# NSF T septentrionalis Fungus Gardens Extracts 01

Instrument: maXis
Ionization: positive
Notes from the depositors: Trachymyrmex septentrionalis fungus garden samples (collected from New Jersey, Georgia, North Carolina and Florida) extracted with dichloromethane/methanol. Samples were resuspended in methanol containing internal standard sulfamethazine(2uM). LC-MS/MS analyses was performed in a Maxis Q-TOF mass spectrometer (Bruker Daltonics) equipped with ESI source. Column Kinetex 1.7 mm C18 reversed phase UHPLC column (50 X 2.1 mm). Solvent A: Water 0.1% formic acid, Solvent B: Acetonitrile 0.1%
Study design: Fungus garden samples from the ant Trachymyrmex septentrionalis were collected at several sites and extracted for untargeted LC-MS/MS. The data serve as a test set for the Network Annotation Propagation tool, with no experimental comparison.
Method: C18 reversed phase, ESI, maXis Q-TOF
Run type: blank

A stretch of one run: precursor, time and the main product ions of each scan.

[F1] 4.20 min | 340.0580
m/e,int [%]
179.027,4
197.047,5
213.071,7
225.041,7
226.045,2
233.121,5
235.972,4
236.061,4
256.262,16
257.068,5
257.264,3
280.982,5
283.036,3
284.073,4
287.064,5
302.204,4
303.121,5
322.221,5
326.017,7
326.206,4
340.057,100

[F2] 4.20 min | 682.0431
m/e,int [%]
178.995,8
203.060,8
214.076,8
281.051,6
315.890,7
324.970,7
328.003,6
335.953,6
341.004,8
347.066,6
395.992,6
407.925,8
432.104,6
438.929,7
445.922,9
447.915,8
450.377,6
485.250,6
526.955,6
528.458,8
530.854,6
537.221,5
597.946,100
599.948,30
600.929,7
637.889,6
664.497,6
680.439,5

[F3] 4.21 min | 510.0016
m/e,int [%]
178.018,39
253.059,30
256.943,34
289.103,41
304.907,40
312.966,34
316.212,35
332.821,28
336.088,36
340.935,39
347.223,37
363.235,35
368.968,41
370.986,31
395.482,100
414.475,34
427.184,33
429.188,32
432.987,28
433.937,55
435.203,30
442.479,95
445.161,48
451.485,51
462.973,36
465.318,30
490.334,43
495.266,34

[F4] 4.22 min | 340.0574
m/e,int [%]
197.042,6
215.062,4
238.047,7
253.148,6
256.258,19
258.903,5
310.226,7
311.193,8
320.191,6
322.205,5
323.253,6
331.964,7
337.200,9
340.057,100

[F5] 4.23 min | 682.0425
m/e,int [%]
199.152,9
284.158,8
319.040,11
335.225,8
335.896,13
383.209,9
391.002,8
414.133,7
423.913,10
424.136,7
426.815,14
452.930,10
454.847,8
469.884,10
474.916,8
479.253,7
486.962,9
508.797,8
540.385,8
547.945,9
561.953,8
584.054,7
597.951,100
599.938,37
600.942,12
608.997,7
642.883,7
668.531,8

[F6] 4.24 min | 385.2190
m/e,int [%]
180.971,10
187.962,6
202.112,7
227.054,5
228.003,5
247.087,7
251.075,5
265.082,6
269.136,4
283.093,20
285.083,7
289.123,6
299.092,7
300.922,5
301.110,4
315.179,5
325.001,6
326.999,4
328.008,6
339.224,6
342.247,5
345.230,4
348.090,5
367.208,4
369.905,5
376.063,4
383.399,7
385.220,100

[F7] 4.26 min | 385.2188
m/e,int [%]
179.977,14
201.005,20
212.983,13
229.102,19
232.989,27
242.943,11
250.922,5
261.082,11
264.997,16
280.991,9
283.096,28
283.157,17
287.917,15
299.035,14
299.091,12
307.003,15
307.041,10
323.175,11
327.004,9
339.223,14
343.218,10
349.200,21
355.276,16
367.238,14
367.268,15
385.220,100

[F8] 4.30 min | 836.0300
m/e,int [%]
187.086,9
210.035,7
239.080,8
309.168,10
349.197,10
475.172,7
500.695,6
509.993,6
557.122,6
575.036,8
576.972,10
583.056,7
589.619,7
630.578,12
645.850,7
655.973,16
664.280,8
675.973,9
683.013,6
693.994,7
735.939,7
740.061,9
762.652,6
807.933,8
808.001,100
809.000,16
834.478,7
836.040,48

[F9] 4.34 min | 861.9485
m/e,int [%]
290.973,10
329.099,14
366.964,9
374.082,9
377.700,9
384.906,10
432.168,10
462.374,10
555.291,9
574.900,12
584.718,9
602.853,10
631.023,17
648.878,10
671.501,13
676.239,13
688.843,9
707.802,9
714.365,9
714.875,10
729.909,9
731.906,9
732.923,11
737.326,11
757.849,11
760.921,11
822.786,11
861.938,100

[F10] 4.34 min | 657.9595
m/e,int [%]
191.952,9
193.953,8
216.034,10
253.159,8
262.848,10
321.143,9
323.044,7
334.992,10
339.224,7
353.175,9
398.986,8
447.416,8
470.745,7
483.914,10
487.077,8
496.961,8
513.211,9
539.013,9
541.086,12
559.034,7
560.955,8
577.490,7
579.968,12
585.181,7
615.913,100
616.933,8
617.916,44
617.957,9

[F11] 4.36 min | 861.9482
m/e,int [%]
250.146,13
267.162,13
269.152,10
335.013,11
357.156,8
411.194,12
446.982,10
479.014,11
538.999,10
548.112,9
571.006,9
572.940,13
584.799,11
613.090,23
627.062,10
643.992,12
648.940,9
659.928,15
685.093,11
688.845,8
714.137,11
727.431,10
740.790,11
747.960,17
764.958,8
784.807,12
822.939,13
861.949,100

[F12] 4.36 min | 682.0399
m/e,int [%]
185.010,12
224.993,12
244.976,10
247.009,16
247.050,14
328.886,11
334.886,10
342.951,12
362.910,9
365.016,11
367.068,10
373.929,11
377.066,13
385.004,10
399.050,11
449.479,10
465.934,12
466.929,10
520.166,10
531.258,12
567.712,12
569.395,11
597.951,100
598.941,18
599.884,11
599.951,67
665.160,12
667.960,19

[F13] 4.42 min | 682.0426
m/e,int [%]
203.144,8
246.063,7
267.973,11
297.119,10
319.045,8
319.267,8
327.290,8
379.724,7
403.004,7
413.942,11
425.152,10
425.329,7
426.257,7
426.682,7
448.114,12
512.894,7
530.115,8
553.319,7
569.405,7
591.831,7
597.949,100
598.658,11
598.953,23
599.937,43
600.952,9
610.304,7
615.970,9
668.179,8

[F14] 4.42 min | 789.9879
m/e,int [%]
216.905,8
242.148,9
355.191,15
418.471,8
427.224,7
500.011,7
505.912,7
515.712,6
526.932,9
528.836,12
546.096,9
552.537,11
580.167,7
602.297,7
615.413,11
621.835,8
653.093,7
662.938,7
707.940,9
744.021,7
744.610,7
747.935,100
748.053,7
748.920,8
748.953,9
749.940,35
750.942,7
756.305,6

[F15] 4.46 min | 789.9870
m/e,int [%]
199.144,8
231.160,20
278.755,7
280.966,10
337.988,9
413.105,6
450.060,13
473.842,10
479.032,10
496.709,7
520.517,11
536.912,8
547.527,14
550.646,9
553.470,7
580.070,7
583.896,11
584.000,10
608.987,8
644.944,7
649.117,7
691.504,6
694.834,7
722.212,6
747.938,100
749.006,6
749.931,33
771.451,7

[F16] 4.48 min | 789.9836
m/e,int [%]
231.159,14
237.086,15
264.779,17
270.123,17
274.032,13
322.802,15
361.138,15
425.018,15
501.319,13
510.717,14
538.741,12
559.067,15
559.208,14
563.874,14
568.010,17
578.237,12
581.133,13
581.848,13
615.916,13
678.202,20
679.908,13
730.811,13
747.937,100
748.921,20
749.936,23
750.924,12
766.413,15
774.319,12

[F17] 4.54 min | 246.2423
m/e,int [%]
184.201,9
188.082,5
198.143,6
202.218,8
228.168,7
228.231,16
229.070,8
229.236,16
246.240,100

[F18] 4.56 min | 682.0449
m/e,int [%]
216.872,12
257.065,11
318.934,10
364.990,12
389.030,13
400.929,9
401.049,12
418.904,10
425.923,10
427.004,9
429.130,10
429.767,12
435.875,9
483.987,10
490.659,9
528.935,17
597.946,100
597.997,12
598.429,11
599.021,9
599.950,28
600.968,12
602.051,11
608.022,10
637.914,9
679.153,10
679.458,12
680.427,9

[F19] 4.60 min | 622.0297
m/e,int [%]
258.070,9
319.983,6
320.041,6
328.998,6
335.126,7
359.253,6
369.994,5
371.970,5
379.997,6
387.038,4
399.012,7
416.940,5
423.046,6
442.488,8
446.158,4
448.964,5
464.785,5
476.987,5
477.998,6
484.252,5
490.971,5
492.586,4
504.952,5
514.173,4
537.218,5
540.007,13
546.111,6
622.027,100

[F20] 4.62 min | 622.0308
m/e,int [%]
193.057,8
212.916,15
225.117,6
227.095,11
255.137,9
261.086,9
299.308,7
301.148,7
311.018,6
315.067,7
324.939,7
353.023,8
359.125,7
382.005,7
383.287,7
385.060,9
395.480,11
426.047,7
427.341,7
433.083,7
448.821,7
477.979,12
504.052,6
540.006,13
545.002,10
575.309,7
594.281,7
622.029,100

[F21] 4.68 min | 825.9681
m/e,int [%]
252.936,2
265.222,3
287.263,2
299.065,2
299.191,2
334.878,2
341.235,2
447.041,2
466.940,2
508.717,2
546.212,2
596.145,2
624.124,2
632.946,2
650.979,2
671.189,2
679.145,2
693.947,4
695.926,2
698.602,2
728.000,2
781.287,2
783.921,2
791.158,2
822.017,11
822.154,3
823.028,2
825.964,100

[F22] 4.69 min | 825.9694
m/e,int [%]
284.981,2
373.933,2
411.146,2
429.977,2
455.958,2
469.924,2
477.093,2
507.009,2
565.805,2
582.938,2
593.643,2
617.000,2
619.763,2
626.746,2
629.033,2
632.890,2
672.968,2
695.914,2
706.689,2
711.011,2
713.946,2
730.607,3
783.923,2
784.921,2
785.916,2
801.997,2
822.012,6
825.964,100

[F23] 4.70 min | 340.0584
m/e,int [%]
185.181,7
197.041,11
214.004,5
226.133,5
230.812,4
243.037,9
245.124,6
268.975,4
273.084,7
280.299,2
285.167,2
321.214,10
323.196,5
326.017,6
328.677,5
331.219,4
338.109,6
340.056,100

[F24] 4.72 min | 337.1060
m/e,int [%]
217.959,75
225.052,85
238.940,48
256.261,98
257.083,100
265.126,47
271.083,49
285.068,55
305.113,54
308.957,42
315.052,27
335.217,92

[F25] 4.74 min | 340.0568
m/e,int [%]
189.038,7
197.046,13
222.135,9
225.041,9
243.053,5
269.836,3
297.102,5
325.059,7
338.202,5
340.057,100

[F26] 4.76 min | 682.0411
m/e,int [%]
215.976,16
253.154,10
260.903,11
270.891,10
326.139,13
333.057,11
359.244,10
395.009,10
397.919,10
419.992,11
451.893,17
490.210,14
513.038,12
554.072,16
556.037,10
558.115,15
569.047,12
569.206,11
597.952,100
599.948,62
600.009,11
600.932,12
608.962,12
624.228,10
625.457,14
641.268,10
663.075,11
674.697,12

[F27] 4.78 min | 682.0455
m/e,int [%]
220.068,7
234.117,11
260.953,8
268.267,11
294.080,8
306.826,9
317.949,7
323.221,7
328.164,8
350.878,7
434.928,8
450.765,6
465.932,7
483.939,9
485.933,9
504.056,6
538.198,9
539.000,7
559.141,7
560.401,9
567.298,7
589.056,7
589.826,12
597.950,100
598.949,26
599.473,7
599.939,17
616.794,8

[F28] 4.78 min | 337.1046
m/e,int [%]
191.140,67
211.937,45
222.924,56
239.241,51
243.058,75
256.273,100
296.325,37
301.092,52
331.233,37
333.129,29

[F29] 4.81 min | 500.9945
m/e,int [%]
207.030,6
212.022,14
245.229,7
265.998,10
326.881,6
330.118,9
332.171,12
334.033,9
349.986,13
354.121,8
377.463,6
379.080,10
394.486,8
396.914,7
397.074,12
418.999,11
422.968,9
452.973,3
461.127,8
465.285,7
485.129,4
498.289,6
499.285,100

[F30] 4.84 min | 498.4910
m/e,int [%]
234.173,30
243.243,60
269.127,45
299.945,56
342.233,43
342.930,61
367.163,19
367.213,59
372.221,59
388.169,32
389.234,41
395.481,42
399.168,43
403.194,55
409.105,49
410.277,31
413.943,44
415.188,36
418.995,30
424.480,100
447.915,45
451.493,51
453.967,34
454.921,18
470.732,32
485.126,28

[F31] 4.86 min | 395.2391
m/e,int [%]
214.953,10
222.877,4
225.112,5
243.090,8
249.006,7
249.974,7
265.035,9
265.135,7
273.251,3
279.165,7
280.963,4
283.272,8
287.164,3
287.259,4
287.318,7
291.018,6
295.188,7
296.861,6
312.992,5
321.131,6
324.848,5
329.175,10
357.788,7
364.983,9
375.133,6
379.308,7
395.240,100

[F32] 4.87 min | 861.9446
m/e,int [%]
219.138,9
244.977,9
340.387,8
340.923,8
389.230,17
428.902,10
445.977,11
451.194,9
483.892,10
495.654,9
510.274,8
543.229,8
564.071,11
584.282,8
601.070,11
603.758,8
632.086,8
670.002,11
674.889,9
691.095,9
722.865,11
725.251,8
739.102,11
762.611,10
766.045,13
793.305,8
805.346,10
861.945,100

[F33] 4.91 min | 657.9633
m/e,int [%]
198.043,7
233.120,4
258.995,6
275.083,6
284.134,4
291.194,5
299.064,4
363.021,5
427.096,6
428.017,7
431.178,6
439.023,5
447.925,9
466.102,4
474.818,7
483.891,6
483.914,7
484.874,4
502.924,4
517.941,6
543.784,6
556.963,5
559.932,6
615.915,100
616.942,13
617.912,40
618.914,6
619.930,5

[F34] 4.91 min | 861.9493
m/e,int [%]
245.074,11
253.057,15
253.088,16
338.335,12
348.060,10
378.261,11
400.837,10
402.222,13
434.919,16
435.018,11
458.876,12
470.287,15
489.905,12
515.073,10
524.007,11
542.788,12
544.899,14
548.964,13
554.130,18
583.898,11
614.479,10
682.861,14
684.416,12
718.998,12
740.123,15
785.049,16
817.194,10
861.946,100

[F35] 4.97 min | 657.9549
m/e,int [%]
280.981,6
334.147,7
336.966,9
347.053,6
375.885,6
376.857,8
391.876,7
413.974,5
427.001,7
450.943,7
457.002,6
459.653,7
460.947,8
461.998,5
464.888,6
480.043,7
483.907,13
503.000,6
507.069,6
535.008,6
535.052,6
542.991,6
560.425,6
575.538,6
615.912,100
617.910,26
619.904,7
636.165,9

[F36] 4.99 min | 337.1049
m/e,int [%]
198.013,66
225.090,49
238.049,60
243.030,62
256.263,45
264.003,100
264.966,51
271.053,47
301.376,40
320.044,58
320.222,29
331.222,77

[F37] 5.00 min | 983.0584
m/e,int [%]
211.071,17
232.838,12
245.039,13
290.036,12
335.066,13
354.126,16
477.553,10
505.609,15
579.012,13
590.324,9
617.258,14
625.018,10
661.068,12
699.813,9
718.816,15
810.837,12
816.961,10
832.677,11
838.524,11
864.224,11
875.971,9
877.948,10
909.030,10
922.011,100
923.012,36
934.396,8
943.996,9
946.265,9

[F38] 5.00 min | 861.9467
m/e,int [%]
244.011,11
283.010,10
293.924,9
299.028,9
339.218,9
385.957,9
400.816,10
432.001,11
461.987,10
492.919,12
502.316,8
514.567,11
521.852,12
522.226,9
526.505,7
578.906,11
599.593,11
609.815,7
618.869,8
689.938,10
694.874,10
711.406,12
727.845,8
742.000,9
773.126,7
781.930,10
791.130,9
861.954,100

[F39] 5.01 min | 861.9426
m/e,int [%]
249.154,15
258.071,15
295.042,11
321.062,13
353.130,14
365.241,11
374.768,11
387.275,14
411.049,11
412.990,12
470.319,13
498.993,11
516.959,11
556.455,15
581.186,12
618.960,16
642.042,11
665.648,14
678.929,13
707.972,16
751.123,12
781.065,11
785.001,17
803.092,11
812.212,11
827.948,11
830.032,15
861.942,100

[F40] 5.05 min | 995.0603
m/e,int [%]
179.031,8
253.102,8
322.138,10
353.260,8
409.036,7
432.743,8
473.188,6
505.981,6
516.704,6
551.952,7
576.834,8
578.299,7
596.977,7
606.696,6
643.053,7
652.239,7
678.260,8
711.237,9
759.051,6
785.977,7
842.073,6
852.753,6
866.193,7
884.924,6
922.004,100
923.034,19
941.510,7
946.483,7

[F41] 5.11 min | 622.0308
m/e,int [%]
289.938,13
303.023,9
327.022,8
340.189,17
351.873,9
353.931,6
370.951,9
395.062,6
415.971,10
420.983,7
423.988,11
433.079,7
454.268,6
455.998,6
461.820,9
472.934,8
484.245,10
490.521,6
496.811,8
514.784,6
526.127,10
535.266,6
540.010,16
541.009,11
555.133,7
563.028,6
578.008,6
622.033,100

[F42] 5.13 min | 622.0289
m/e,int [%]
239.031,8
271.158,7
274.927,7
311.020,10
350.907,6
373.048,6
373.961,9
377.218,10
394.958,6
405.059,7
413.070,7
415.977,11
450.991,7
455.182,8
455.991,9
477.980,6
507.879,9
510.997,7
522.030,7
535.967,6
540.018,12
550.167,8
559.011,12
564.097,9
567.299,6
580.952,10
599.348,8
622.033,100

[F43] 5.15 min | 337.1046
m/e,int [%]
241.155,59
250.146,96
256.265,57
257.253,65
267.998,79
275.056,91
303.177,90
303.301,100
317.215,37
319.142,65
319.208,67
331.219,70

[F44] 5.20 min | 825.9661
m/e,int [%]
231.064,2
233.132,2
303.936,2
369.379,3
398.036,2
437.496,2
465.969,2
490.849,2
493.059,2
506.998,2
516.956,3
541.903,3
562.815,2
578.982,2
581.924,2
606.810,2
633.872,2
635.085,2
645.014,2
658.045,2
661.068,2
693.937,2
693.986,3
783.912,3
790.900,3
822.029,2
823.008,2
825.966,100

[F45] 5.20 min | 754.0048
m/e,int [%]
260.960,3
266.012,2
285.175,2
319.858,3
454.845,2
456.988,2
462.988,3
473.010,3
486.981,3
516.374,2
540.883,3
579.931,3
579.962,2
581.930,3
597.949,3
607.042,4
658.008,2
671.042,3
671.914,2
708.007,3
709.020,2
710.850,2
711.955,100
712.958,13
713.956,44
714.962,5
716.997,2
737.825,2

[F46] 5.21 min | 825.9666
m/e,int [%]
239.146,2
242.943,2
271.152,2
331.225,3
397.091,3
422.926,3
466.288,3
502.049,2
510.778,2
546.990,2
581.943,3
584.079,2
598.937,3
612.007,2
631.086,2
656.826,2
659.019,2
670.232,2
676.950,2
690.607,2
693.973,4
694.172,2
721.802,2
729.123,2
773.031,2
822.039,6
823.014,3
825.967,100

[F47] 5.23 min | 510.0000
m/e,int [%]
279.026,25
291.009,21
297.146,30
325.086,26
339.973,29
341.663,24
341.929,38
368.125,22
379.166,25
395.482,71
395.989,48
400.222,24
400.987,22
423.470,33
424.475,100
426.472,31
433.485,75
433.943,37
442.482,24
451.491,23
451.667,24
461.957,21
473.326,21
480.488,28
488.192,31
498.490,40
499.006,25
504.784,22

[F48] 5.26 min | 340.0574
m/e,int [%]
197.046,11
213.136,7
215.184,17
225.049,12
242.115,17
262.799,13
268.126,10
280.031,10
296.321,10
335.178,13
340.055,100

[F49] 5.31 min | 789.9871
m/e,int [%]
186.189,14
210.180,10
245.172,17
293.066,11
366.049,5
395.154,17
441.330,8
447.375,16
518.970,15
551.330,8
592.975,4
599.120,8
603.523,8
618.966,6
624.746,5
625.032,8
642.991,6
655.916,18
666.104,13
719.675,7
731.091,7
747.942,100
748.951,28
749.127,4
749.931,19
750.934,8
774.058,16

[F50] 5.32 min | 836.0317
m/e,int [%]
300.004,13
331.228,11
384.078,15
430.993,8
470.999,13
506.262,6
524.966,9
546.977,13
549.711,7
559.982,9
563.973,7
584.964,7
588.654,7
603.963,7
615.014,10
617.007,7
623.914,8
645.003,9
662.370,7
675.596,10
675.996,8
689.382,10
722.952,11
737.849,6
771.396,12
796.754,9
808.009,98
836.024,100

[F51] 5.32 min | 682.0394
m/e,int [%]
201.045,11
236.172,12
256.915,14
261.132,11
265.969,22
300.061,14
353.010,11
366.706,12
374.862,16
401.040,10
401.862,11
449.958,13
461.146,19
464.240,20
471.177,10
485.949,18
494.395,10
535.199,11
543.279,17
549.168,13
570.876,12
588.942,17
597.950,100
598.946,21
599.102,15
599.958,63
600.958,12
621.187,12
